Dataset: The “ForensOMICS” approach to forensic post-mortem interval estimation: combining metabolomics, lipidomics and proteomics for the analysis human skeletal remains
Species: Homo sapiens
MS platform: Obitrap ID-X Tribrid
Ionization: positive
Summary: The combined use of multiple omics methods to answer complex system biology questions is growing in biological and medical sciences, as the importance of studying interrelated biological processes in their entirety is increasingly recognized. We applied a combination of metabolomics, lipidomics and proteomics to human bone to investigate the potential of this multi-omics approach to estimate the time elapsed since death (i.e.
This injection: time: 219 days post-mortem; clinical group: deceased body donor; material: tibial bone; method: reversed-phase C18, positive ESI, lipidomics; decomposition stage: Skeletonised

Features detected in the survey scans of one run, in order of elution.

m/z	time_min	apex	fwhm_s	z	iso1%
727.5254	11.10	1.6e5	6	-	-
813.6855	11.12	3.5e5	5	-	-
826.7059	11.13	1.6e5	4	-	-
717.5590	11.14	7.6e5	6	1	62
889.7248	11.15	4.1e5	6	1	63
843.6839	11.16	1.9e5	6	-	-
935.7873	11.16	1.7e5	5	-	-
873.7317	11.17	4.3e5	6	1	66
937.8027	11.17	3.9e5	5	-	-
680.6905	11.17	3.7e5	5	1	56
843.7236	11.17	2.4e5	5	1	60
630.4753	11.17	2.0e5	5	-	-
616.5806	11.17	1.7e5	7	-	-
853.7170	11.17	1.6e5	7	1	79
367.3362	11.18	4.9e5	4	1	32
724.7168	11.18	4.4e5	4	1	44
790.6911	11.18	2.2e5	15	-	-
909.7709	11.18	2.2e5	6	-	-
861.6716	11.19	6.5e5	7	1	72
866.7775	11.19	2.8e5	4	-	-
749.6937	11.19	1.9e5	7	-	-
894.8076	11.20	2.8e5	9	1	60
715.6784	11.20	2.4e5	6	-	-
620.5762	11.20	2.1e5	11	-	-
967.7937	11.20	1.9e5	3	-	-
511.4388	11.20	1.7e5	5	-	-
714.6744	11.23	3.9e5	6	-	-
897.7292	11.23	2.5e5	9	1	61
686.6438	11.23	1.7e5	6	-	-
429.3728	11.24	5.7e5	9	1	37
906.7522	11.24	2.3e5	9	1	62
369.3518	11.24	1.9e5	4	-	-
682.6124	11.25	5.7e5	4	1	55
778.6906	11.25	2.6e5	13	1	60
801.7299	11.26	2.6e5	3	-	-
894.7519	11.26	2.2e5	7	-	-
662.5323	11.26	1.9e5	3	-	-
892.7412	11.26	1.8e5	7	-	-
838.7839	11.27	2.5e5	5	-	-
806.7205	11.27	2.5e5	15	1	58
864.7996	11.27	2.3e5	7	1	62
839.7872	11.27	2.3e5	4	-	-
866.8141	11.27	2.2e5	6	1	59
800.7262	11.31	3.0e5	7	-	-
642.1113	11.31	1.7e5	6	-	-
483.8782	11.33	2.9e5	28	-	-
949.8590	11.33	1.9e5	14	-	-
637.1135	11.33	1.8e5	10	-	-
804.7061	11.34	2.2e5	11	1	55
774.6956	11.35	2.5e5	7	-	-
968.1646	11.35	1.9e5	17	-	-
671.6329	11.36	3.6e5	6	-	-
666.4654	11.37	2.2e5	3	-	-
716.6903	11.38	3.1e5	5	1	54
641.7765	11.38	1.6e5	11	-	-
696.5737	11.39	2.5e5	6	1	50
672.6353	11.39	2.1e5	5	-	-
869.6976	11.40	3.6e5	6	1	59
847.7158	11.40	3.1e5	4	1	84
924.6393	11.40	2.1e5	31	-	-
757.6691	11.41	4.1e5	4	1	41
863.6892	11.41	3.0e5	4	1	50
612.7602	11.41	2.8e5	16	-	-
536.4033	11.41	2.2e5	10	-	-
738.7320	11.41	2.0e5	5	-	-
909.6198	11.41	1.8e5	20	-	-
616.5808	11.41	1.8e5	9	-	-
695.7038	11.41	1.7e5	3	-	-
775.6991	11.41	1.7e5	7	-	-
885.6711	11.43	6.1e5	5	1	67
786.6957	11.43	5.6e5	10	1	65
768.7032	11.43	3.8e5	6	1	50
740.6754	11.43	3.7e5	5	-	-
814.7259	11.43	2.3e5	10	1	69
677.6221	11.44	2.6e5	5	1	58
895.8118	11.44	2.3e5	7	-	-
752.7476	11.44	2.2e5	5	-	-
858.7431	11.45	1.9e5	17	-	-
741.6793	11.45	1.8e5	8	-	-
794.7200	11.46	7.2e5	7	1	59
793.7096	11.46	5.8e5	13	-	-
714.6747	11.46	5.6e5	5	1	56
686.6435	11.46	3.8e5	5	1	55
669.6175	11.46	2.5e5	5	1	58
923.7654	11.46	1.9e5	8	1	57
918.8098	11.47	7.3e5	6	1	64
946.8410	11.47	6.6e5	7	1	63
651.6067	11.47	5.5e5	4	1	62
866.7780	11.47	2.7e5	7	1	60
736.6020	11.47	2.3e5	4	1	56
897.7492	11.47	2.2e5	7	1	50
797.6611	11.47	1.8e5	12	-	-
791.6661	11.47	1.8e5	6	1	57
509.6985	11.47	1.7e5	25	-	-
788.7102	11.48	6.3e5	10	1	53
765.6358	11.48	3.2e5	4	1	57
823.6774	11.49	1.8e5	7	1	70
846.7513	11.50	7.6e5	15	1	63
621.7695	11.50	4.4e5	13	-	-
636.7792	11.50	3.5e5	2	-	-
756.7001	11.50	3.0e5	5	-	-
889.7259	11.54	5.2e5	6	1	79
934.7834	11.54	3.1e5	5	1	82
845.7383	11.55	6.4e5	11	-	-
921.8128	11.55	4.0e5	4	-	-
369.3518	11.55	3.1e5	9	-	-
869.6999	11.55	2.6e5	6	1	62
627.4358	11.55	2.1e5	10	-	-
835.6189	11.55	1.8e5	9	-	-
771.6853	11.56	2.9e5	5	1	41
534.3870	11.56	2.9e5	16	-	-
510.0329	11.56	2.6e5	7	-	-
857.7368	11.56	2.2e5	13	-	-
651.7892	11.56	1.8e5	17	-	-
808.7362	11.59	8.0e5	10	1	57
906.7902	11.59	5.7e5	5	1	69
712.6595	11.59	3.7e5	5	1	50
855.7333	11.59	2.0e5	9	-	-
874.7773	11.60	3.0e5	5	-	-
684.6277	11.60	2.4e5	5	-	-
900.7896	11.60	2.3e5	7	-	-
754.6907	11.60	2.2e5	11	1	45
856.7363	11.60	2.0e5	9	-	-
881.1158	11.60	1.8e5	13	-	-
901.7238	11.61	3.2e5	6	1	66
866.5977	11.61	1.8e5	20	-	-
637.1144	11.62	2.1e5	6	-	-
841.7166	11.62	1.9e5	6	1	84
725.6800	11.63	1.9e5	5	-	-
835.7559	11.64	4.0e5	17	-	-
708.7218	11.64	2.6e5	5	1	47
650.5323	11.64	2.0e5	4	-	-
789.6115	11.64	1.8e5	32	-	-
539.7178	11.64	1.8e5	19	-	-
379.3615	11.64	1.6e5	80	-	-
675.6615	11.66	3.9e5	5	1	58
842.7009	11.66	2.9e5	4	-	-
510.0330	11.66	2.0e5	39	-	-
752.7478	11.67	4.3e5	6	1	56
670.7062	11.67	2.5e5	5	1	40
642.1110	11.70	1.9e5	16	-	-
807.7250	11.71	6.1e5	17	-	-
569.0684	11.71	2.5e5	9	-	-
927.8034	11.71	2.1e5	6	-	-
1082.8023	11.71	1.8e5	24	-	-
1170.8538	11.71	1.6e5	6	-	-
946.7838	11.72	2.7e5	7	-	-
920.7682	11.72	1.9e5	7	-	-
948.7948	11.72	1.6e5	5	-	-
952.8142	11.75	4.2e5	6	1	56
947.7870	11.75	2.9e5	6	-	-
484.3814	11.75	2.1e5	17	-	-
801.0608	11.75	1.8e5	16	-	-
514.3751	11.75	1.7e5	7	2	59
378.3212	11.75	1.7e5	19	-	-
453.3615	11.75	1.6e5	31	-	-
683.5993	11.76	2.3e5	4	-	-
705.5814	11.76	2.2e5	10	1	38
832.7372	11.77	6.4e5	14	1	60
910.7631	11.77	4.8e5	4	1	75
572.9328	11.77	1.6e5	38	-	-
878.6395	11.78	5.8e5	4	-	-
860.7672	11.78	5.8e5	15	1	44
1052.7647	11.78	5.2e5	7	1	60
1125.8258	11.78	4.9e5	7	-	-
1008.7386	11.78	4.4e5	23	-	-
858.7515	11.78	4.2e5	11	1	47
636.4452	11.78	3.9e5	3	-	-
923.6368	11.78	3.5e5	4	-	-
950.8014	11.78	3.4e5	6	-	-
1097.7943	11.78	3.3e5	2	-	-
640.5348	11.78	3.2e5	3	-	-
598.4172	11.78	2.9e5	4	-	-
536.4027	11.78	2.7e5	3	-	-
749.5384	11.78	2.3e5	4	-	-
881.1157	11.78	2.2e5	8	-	-
448.8393	11.78	2.1e5	4	-	-
519.7111	11.78	2.0e5	5	-	-
1185.8467	11.78	1.9e5	15	-	-
779.0477	11.78	1.9e5	13	-	-
394.3165	11.78	1.8e5	32	-	-
641.7767	11.78	1.7e5	7	-	-
805.5700	11.78	1.7e5	9	-	-
966.6916	11.78	1.7e5	16	-	-
908.6496	11.78	1.7e5	20	-	-
586.4506	11.78	1.7e5	11	-	-
578.7465	11.78	1.7e5	3	-	-
909.6199	11.78	1.6e5	9	-	-
381.3408	11.78	1.6e5	22	-	-
804.7787	11.79	1.7e5	6	1	72
712.6585	11.79	1.7e5	4	-	-
828.7220	11.79	1.7e5	6	-	-
651.7893	11.80	1.7e5	8	-	-
725.6799	11.82	1.9e5	6	-	-
514.3917	11.82	1.7e5	14	-	-
886.7829	11.84	2.0e5	11	-	-
514.3762	11.84	1.7e5	3	-	-
1150.9208	11.84	1.6e5	5	-	-
642.4435	11.85	1.9e5	15	-	-
1126.8281	11.85	1.7e5	27	-	-
